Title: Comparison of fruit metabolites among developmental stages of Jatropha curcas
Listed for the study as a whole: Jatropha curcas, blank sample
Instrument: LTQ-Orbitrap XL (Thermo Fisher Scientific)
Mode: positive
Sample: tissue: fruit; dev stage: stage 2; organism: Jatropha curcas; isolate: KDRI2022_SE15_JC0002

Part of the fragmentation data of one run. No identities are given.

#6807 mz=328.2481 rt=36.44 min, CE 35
- vs above 50% of base peak: 293.0359, 275.2411
- w below 5%: 310.2829, 257.1886

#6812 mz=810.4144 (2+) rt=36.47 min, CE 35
- vs above 50% of base peak: 737.0712, 736.3294, 680.0513
- s 20-50%: 1164.4739, 722.6407, 666.0801
- m 5-20%: 1222.5916, 1221.4905, 1166.5986, 1165.5737, 1066.4540, 1065.4724, 994.3439, 801.7476, 793.5909, 788.6547, 787.9062, 727.6398, 681.0355, 667.1458
- w below 5%: 995.4048, 737.9750

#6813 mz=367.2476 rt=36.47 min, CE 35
- vs above 50% of base peak: 349.1848, 275.2372
- s 20-50%: 293.1879
- m 5-20%: 257.1936, 239.2120, 149.1043, 147.1302
- w below 5%: 247.2159, 229.2068, 215.2177, 197.1316, 193.1934, 187.2052, 183.1143, 175.1342, 173.1173, 165.1143, 163.0784, 161.1226, 157.1518, 133.1096, 131.1048

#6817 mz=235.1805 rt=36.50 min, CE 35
- vs above 50% of base peak: 86.0358
- m 5-20%: 87.1223
- w below 5%: 166.1130

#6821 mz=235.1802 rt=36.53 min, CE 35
- vs above 50% of base peak: 86.0375
- m 5-20%: 87.1423

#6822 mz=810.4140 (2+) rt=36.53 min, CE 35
- vs above 50% of base peak: 736.5684
- s 20-50%: 801.7402, 680.4969, 679.8123
- m 5-20%: 1221.5936, 1165.5563, 1164.4873, 1066.4702, 1065.4250, 802.5353, 788.6448, 787.8324, 737.5973, 723.4838, 722.5059, 666.4921, 665.7663
- w below 5%: 1222.5493, 1166.6138, 994.3447, 794.1091, 793.0413

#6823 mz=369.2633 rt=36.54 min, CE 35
- vs above 50% of base peak: 295.2242
- s 20-50%: 277.2040
- w below 5%: 351.2726, 165.1534

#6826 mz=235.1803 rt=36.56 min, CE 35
- vs above 50% of base peak: 86.0706
- m 5-20%: 87.0449

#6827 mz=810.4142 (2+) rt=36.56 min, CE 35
- vs above 50% of base peak: 737.1319, 736.3942, 680.1063
- s 20-50%: 1164.4889, 802.0172, 788.1514, 666.1376
- m 5-20%: 1222.6139, 1221.5132, 1166.5044, 1165.4879, 1066.4647, 1065.4506, 994.4143, 801.3621, 794.1594, 793.1771, 789.1745, 727.6642, 723.0928, 722.3604, 681.1281

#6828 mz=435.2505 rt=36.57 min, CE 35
- vs above 50% of base peak: 416.9931, 337.2559
- m 5-20%: 263.2870, 245.2983
- w below 5%: 155.1151

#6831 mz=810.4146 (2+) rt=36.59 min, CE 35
- vs above 50% of base peak: 736.5787, 680.0532
- s 20-50%: 737.5264
- m 5-20%: 1222.6005, 1221.5525, 1165.5389, 1164.4377, 1065.4253, 801.7042, 793.5054, 788.5012, 787.8241, 722.5793, 681.0252, 666.1230
- w below 5%: 1223.5374, 1166.5995, 1066.4543, 995.4417, 994.4236, 727.7078, 667.0404

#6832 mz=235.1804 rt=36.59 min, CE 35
- vs above 50% of base peak: 86.0225
- m 5-20%: 87.0509
- w below 5%: 166.1497

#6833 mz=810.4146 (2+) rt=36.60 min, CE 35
- vs above 50% of base peak: 737.0474, 736.3701, 680.0685
- s 20-50%: 1164.4614, 801.7668, 666.2416
- m 5-20%: 1222.5770, 1221.5789, 1166.5724, 1165.5068, 1066.4622, 1065.4475, 994.4402, 802.5651, 793.5256, 788.7010, 787.8883, 738.1917, 727.6555, 722.6479, 681.0339
- w below 5%: 456.2674

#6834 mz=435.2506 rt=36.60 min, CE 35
- vs above 50% of base peak: 337.2654
- s 20-50%: 417.0923, 263.2069
- m 5-20%: 416.3647, 245.2757
- w below 5%: 154.9790

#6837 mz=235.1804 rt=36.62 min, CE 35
- vs above 50% of base peak: 86.0651
- m 5-20%: 87.0635

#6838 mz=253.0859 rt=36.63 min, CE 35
- vs above 50% of base peak: 151.0152
- m 5-20%: 238.0903, 225.2506, 152.0512, 128.9824
- w below 5%: 239.1434, 236.1803, 235.2268, 217.2634, 211.1346, 207.0918, 197.2050, 179.2145, 169.0907, 167.1294, 153.1517, 105.0975, 95.0658

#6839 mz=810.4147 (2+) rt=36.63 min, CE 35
- vs above 50% of base peak: 736.6537
- s 20-50%: 802.5372, 801.8480, 737.4785, 680.5193, 679.8093
- m 5-20%: 1222.5585, 1221.5033, 1165.5332, 1164.4692, 1066.4357, 1065.4219, 788.9953, 788.1678, 722.7390, 666.6275, 665.8585
- w below 5%: 1166.5348, 994.4039, 794.1163, 793.2205, 723.5600

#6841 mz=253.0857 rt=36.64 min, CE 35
- vs above 50% of base peak: 151.0622
- m 5-20%: 238.0671, 235.1583, 225.1826, 197.1247, 152.0142, 128.9787
- w below 5%: 239.2027, 234.1346, 217.2007, 185.2062, 169.1009, 141.1440, 123.1102, 105.0895, 103.1127

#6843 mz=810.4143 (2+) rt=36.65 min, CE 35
- vs above 50% of base peak: 737.0912, 736.3898, 680.0865
- s 20-50%: 1164.4084, 801.7860, 788.1599, 722.6234
- m 5-20%: 1222.5000, 1221.5521, 1166.5325, 1165.4385, 1066.4583, 1065.3960, 994.3704, 793.5958, 789.1257, 738.1227, 728.6303, 681.0786, 666.1428
- w below 5%: 802.6298, 308.2233

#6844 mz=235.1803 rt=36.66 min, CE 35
- vs above 50% of base peak: 86.0388
- m 5-20%: 87.0704
- w below 5%: 166.1942

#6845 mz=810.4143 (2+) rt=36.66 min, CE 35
- vs above 50% of base peak: 802.3262, 736.7578, 680.4628
- s 20-50%: 1165.5269, 737.5615
- m 5-20%: 1222.4880, 1166.5157, 1164.4521, 1066.5212, 1065.5256, 793.7501, 788.8913, 788.1885, 723.6526, 722.7339, 679.7304, 666.5781, 665.8797
- w below 5%: 1221.4391, 995.4221, 994.4993, 308.2168

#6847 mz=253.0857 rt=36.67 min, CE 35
- vs above 50% of base peak: 151.0304
- m 5-20%: 238.2104, 152.1139, 129.1512
- w below 5%: 239.1670, 235.2748, 197.1334, 179.1085, 167.1593, 141.1257, 103.1098

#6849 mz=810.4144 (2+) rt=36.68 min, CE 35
- vs above 50% of base peak: 736.5497, 680.1141
- s 20-50%: 1164.4680
- m 5-20%: 1222.4749, 1221.4896, 1165.4531, 1065.4797, 802.0101, 793.6339, 788.5895, 787.8386, 737.5198, 722.6312, 681.1270, 666.1117
- w below 5%: 1166.4609, 1066.5057, 994.3293, 801.3524, 727.7252, 723.6080, 667.0445

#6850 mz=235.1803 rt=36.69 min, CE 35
- vs above 50% of base peak: 86.0851
- m 5-20%: 87.1033
- w below 5%: 166.1232

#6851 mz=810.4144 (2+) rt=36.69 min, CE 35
- vs above 50% of base peak: 736.7116
- s 20-50%: 802.6108, 801.8621, 680.5466, 679.8249
- m 5-20%: 1222.5916, 1221.5120, 1165.5298, 1164.5408, 1066.4849, 1065.4161, 788.1731, 737.5214, 736.0938, 722.7225, 666.1177
- w below 5%: 1166.5369, 994.4058, 794.0488, 793.1454, 789.0505, 727.9629

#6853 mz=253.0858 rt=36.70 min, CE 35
- vs above 50% of base peak: 151.0452
- m 5-20%: 238.1162, 225.1410, 152.1208, 129.0663
- w below 5%: 239.2086, 197.2034, 185.0425, 179.1652, 167.1944, 165.1718, 103.0232

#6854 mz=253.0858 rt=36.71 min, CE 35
- vs above 50% of base peak: 151.0517
- m 5-20%: 238.0881, 225.1738, 197.0313, 152.0967, 129.0494
- w below 5%: 239.1962, 226.1377, 185.1496, 178.8755, 169.1179, 167.0803, 123.1423, 103.1109

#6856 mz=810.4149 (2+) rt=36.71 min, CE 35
- vs above 50% of base peak: 736.7748
- s 20-50%: 680.5643, 679.7551
- m 5-20%: 1221.5571, 1165.5388, 1164.4973, 1065.4750, 801.7316, 788.0583, 736.0858, 722.6952, 666.6113, 665.7892
- w below 5%: 1222.5205, 1166.5063, 1066.4772, 994.4389, 793.6356, 792.8271, 789.1201, 723.6215, 681.5063

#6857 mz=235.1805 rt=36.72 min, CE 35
- vs above 50% of base peak: 87.0717, 86.0802
- m 5-20%: 166.1749
- w below 5%: 151.0701

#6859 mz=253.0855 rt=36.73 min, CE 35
- vs above 50% of base peak: 253.0873
- s 20-50%: 151.0657
- w below 5%: 239.0201, 238.1395, 226.1997, 225.2346, 197.2190, 179.2305, 167.1423, 152.1149, 141.1013, 129.0263, 107.0844, 102.9923

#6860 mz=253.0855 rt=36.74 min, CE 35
- vs above 50% of base peak: 151.0448
- m 5-20%: 238.1357, 225.2005, 197.0661, 152.1036, 129.1363
- w below 5%: 239.0886, 185.0893, 179.2279, 167.1973, 130.0906

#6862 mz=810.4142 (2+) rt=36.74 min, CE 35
- vs above 50% of base peak: 737.1282, 736.3279, 680.6378
- s 20-50%: 1164.5131, 801.7728, 788.0776, 679.8513
- m 5-20%: 1222.5491, 1221.5121, 1166.5275, 1165.5280, 1066.4396, 1065.4135, 994.3661, 793.8895, 793.2245, 789.1284, 727.9566, 722.6006, 666.5443, 665.8130
- w below 5%: 308.2364

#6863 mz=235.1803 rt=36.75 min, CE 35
- vs above 50% of base peak: 87.0546, 86.0700
- s 20-50%: 166.0738
- w below 5%: 151.0364

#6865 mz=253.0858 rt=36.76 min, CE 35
- vs above 50% of base peak: 151.0084
- m 5-20%: 238.1375, 225.1012, 152.0621, 129.1300
- w below 5%: 197.2275, 185.1291, 167.2113, 102.9756

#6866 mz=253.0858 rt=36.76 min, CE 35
- vs above 50% of base peak: 151.0497
- m 5-20%: 238.0321, 225.1990, 152.0280, 129.0591
- w below 5%: 239.0630, 197.0733, 185.1206, 179.1922, 167.0753, 165.1447

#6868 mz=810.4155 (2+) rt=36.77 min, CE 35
- vs above 50% of base peak: 737.0895, 736.3697, 680.0803
- s 20-50%: 1164.5189
- m 5-20%: 1222.4824, 1221.5319, 1166.5222, 1165.5535, 1066.4491, 1065.4534, 994.3521, 801.7943, 793.6533, 788.4716, 787.8398, 727.6350, 723.0716, 722.4046, 681.0953, 667.0612, 666.0520
- w below 5%: 456.2438

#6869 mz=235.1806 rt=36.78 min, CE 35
- vs above 50% of base peak: 87.0404, 86.0494
- s 20-50%: 166.1889
- w below 5%: 151.1181

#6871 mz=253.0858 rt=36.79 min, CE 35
- vs above 50% of base peak: 151.0056
- m 5-20%: 238.0727, 225.1696, 152.0560, 129.1442
- w below 5%: 239.2143, 185.0670, 167.1614, 154.0510

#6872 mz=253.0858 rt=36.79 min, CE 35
- vs above 50% of base peak: 151.0052
- m 5-20%: 238.0872, 225.0585, 152.0844, 129.1162
- w below 5%: 239.1403, 185.1340, 179.1635, 169.1261, 167.1108, 103.1080

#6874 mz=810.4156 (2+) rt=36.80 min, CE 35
- vs above 50% of base peak: 737.1172, 736.3575, 680.0665
- s 20-50%: 1165.5378, 1164.4448, 801.8922, 666.0383
- m 5-20%: 1222.5536, 1221.5397, 1166.4961, 1066.4274, 1065.3853, 994.4144, 793.9742, 793.1829, 788.6118, 787.9266, 727.7469, 723.0932, 722.3499, 681.0364
- w below 5%: 667.0486

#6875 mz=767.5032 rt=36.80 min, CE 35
- vs above 50% of base peak: 749.3273
- m 5-20%: 739.2853, 731.4236, 654.2466
- w below 5%: 722.2430, 721.2184, 636.2881

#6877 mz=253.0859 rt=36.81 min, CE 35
- vs above 50% of base peak: 151.0447
- m 5-20%: 238.1369, 225.1553, 152.1514, 128.9899
- w below 5%: 197.1834, 185.2193, 179.0947, 167.2023

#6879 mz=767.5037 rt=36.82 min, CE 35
- vs above 50% of base peak: 749.3301
- s 20-50%: 750.3339
- m 5-20%: 739.2551, 731.3672, 654.2880
- w below 5%: 740.3772, 732.4574, 723.3385, 722.3410, 721.3432, 636.3749, 609.1968

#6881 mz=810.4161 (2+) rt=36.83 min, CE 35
- vs above 50% of base peak: 737.0228, 736.3681, 680.1336
- s 20-50%: 1164.4912, 801.8680
- m 5-20%: 1222.5039, 1221.5500, 1165.4692, 1066.5702, 1065.4795, 994.3329, 802.5454, 793.6363, 788.5303, 787.9064, 727.6293, 722.6223, 666.5971, 665.8573
- w below 5%: 1166.4497, 792.6437, 723.5326

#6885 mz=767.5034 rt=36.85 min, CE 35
- vs above 50% of base peak: 749.3192
- s 20-50%: 750.3657
- m 5-20%: 739.3526, 731.3864, 654.2904
- w below 5%: 740.3588, 732.5052, 723.3501, 722.3310, 721.5334, 636.3474, 609.1974

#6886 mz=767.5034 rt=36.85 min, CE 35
- vs above 50% of base peak: 749.3745
- s 20-50%: 750.3415
- m 5-20%: 751.4346, 739.3159, 654.2943
- w below 5%: 740.3432, 732.4492, 731.4543, 723.3159, 722.2646, 655.2666, 636.2911

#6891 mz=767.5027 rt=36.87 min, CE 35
- vs above 50% of base peak: 749.3350
- s 20-50%: 750.3633
- m 5-20%: 739.3271, 731.3856, 722.3334, 654.2922
- w below 5%: 723.3535, 636.3864

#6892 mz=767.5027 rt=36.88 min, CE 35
- vs above 50% of base peak: 749.3791
- s 20-50%: 750.3612
- m 5-20%: 751.4583, 739.3594, 654.2525
- w below 5%: 740.3558, 732.4581, 731.4599, 723.3743, 722.3116, 655.2485, 636.2724

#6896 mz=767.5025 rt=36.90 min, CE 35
- vs above 50% of base peak: 749.3704
- s 20-50%: 750.3613
- m 5-20%: 739.3381, 731.4501, 654.2601
- w below 5%: 723.3677, 722.2811, 721.3577, 636.2523, 609.1788

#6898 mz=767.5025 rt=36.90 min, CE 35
- vs above 50% of base peak: 749.3541
- s 20-50%: 750.3627
- m 5-20%: 751.3980, 739.2722, 654.2944
- w below 5%: 740.3568, 732.4877, 731.3758, 723.3145, 722.3477, 721.3932, 655.3107, 636.3123

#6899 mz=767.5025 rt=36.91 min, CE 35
- vs above 50% of base peak: 751.3082
- m 5-20%: 741.2935
- w below 5%: 749.6908, 733.4786, 724.2181, 723.1631, 656.3502, 638.4041

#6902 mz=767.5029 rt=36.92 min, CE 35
- vs above 50% of base peak: 749.3734
- s 20-50%: 750.4028
- m 5-20%: 739.3438, 731.4235, 654.3224
- w below 5%: 740.4426, 723.3626, 722.2845, 636.3318

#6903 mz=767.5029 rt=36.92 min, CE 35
- vs above 50% of base peak: 749.3297
- s 20-50%: 750.3510
- m 5-20%: 751.4561, 739.2609, 654.3059
- w below 5%: 740.3588, 731.4686, 723.2963, 722.3740, 721.5814, 655.3637, 636.2918

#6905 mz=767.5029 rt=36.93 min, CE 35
- vs above 50% of base peak: 751.3532
- m 5-20%: 750.7013, 741.4656, 733.4189
- w below 5%: 749.5500, 724.3065, 723.2209, 656.4278, 638.4356

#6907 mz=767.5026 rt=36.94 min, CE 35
- vs above 50% of base peak: 749.3085
- s 20-50%: 750.3087
- m 5-20%: 739.2178, 731.4048, 654.2032
- w below 5%: 740.3296, 732.4720, 723.2867, 722.3288, 721.3815, 636.2648, 609.1990

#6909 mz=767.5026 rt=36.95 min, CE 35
- vs above 50% of base peak: 749.3304
- s 20-50%: 750.3898
- m 5-20%: 751.3895, 739.3359, 654.3765
- w below 5%: 740.3344, 732.4005, 731.3895, 723.3788, 722.3869, 636.2743

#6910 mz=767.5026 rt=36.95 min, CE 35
- vs above 50% of base peak: 750.3724, 749.3318
- m 5-20%: 751.4096, 739.2642, 654.2966
- w below 5%: 740.3760, 732.5057, 731.4087, 723.3450, 722.2570, 655.3080

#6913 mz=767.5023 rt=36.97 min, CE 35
- vs above 50% of base peak: 749.3010
- s 20-50%: 750.3574
- m 5-20%: 739.2792, 731.3804, 654.2942
- w below 5%: 740.4096, 732.4763, 723.2853, 722.2990, 721.4977, 636.3149

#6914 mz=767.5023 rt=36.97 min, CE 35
- vs above 50% of base peak: 749.3623
- s 20-50%: 750.3640
- m 5-20%: 751.3250, 739.2550, 654.3038
- w below 5%: 740.3893, 732.3649, 731.4734, 723.3024, 722.2179, 721.2676, 655.2661, 636.3700

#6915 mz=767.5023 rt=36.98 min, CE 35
- vs above 50% of base peak: 749.3401
- s 20-50%: 750.3446
- m 5-20%: 751.3172, 739.3267, 654.2870
- w below 5%: 740.3611, 732.3892, 731.3871, 723.3149, 722.3224, 655.2866

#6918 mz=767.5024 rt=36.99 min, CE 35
- vs above 50% of base peak: 749.3553
- s 20-50%: 750.3502
- m 5-20%: 739.3537, 731.4357, 721.9476, 654.2591
- w below 5%: 740.2820, 732.4141, 723.3127, 655.3903, 636.1780, 609.2519

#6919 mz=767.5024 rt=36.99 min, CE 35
- vs above 50% of base peak: 749.3760
- s 20-50%: 750.3743
- m 5-20%: 751.3859, 739.2976, 654.2811
- w below 5%: 740.2944, 731.4518, 723.3407, 722.3926, 721.5263, 636.2733

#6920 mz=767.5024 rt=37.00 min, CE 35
- vs above 50% of base peak: 750.3896, 749.3280
- m 5-20%: 751.4182, 739.3642
- w below 5%: 740.3959, 732.4155, 731.3555, 723.2370, 722.2670, 655.3488, 654.3040, 636.3027
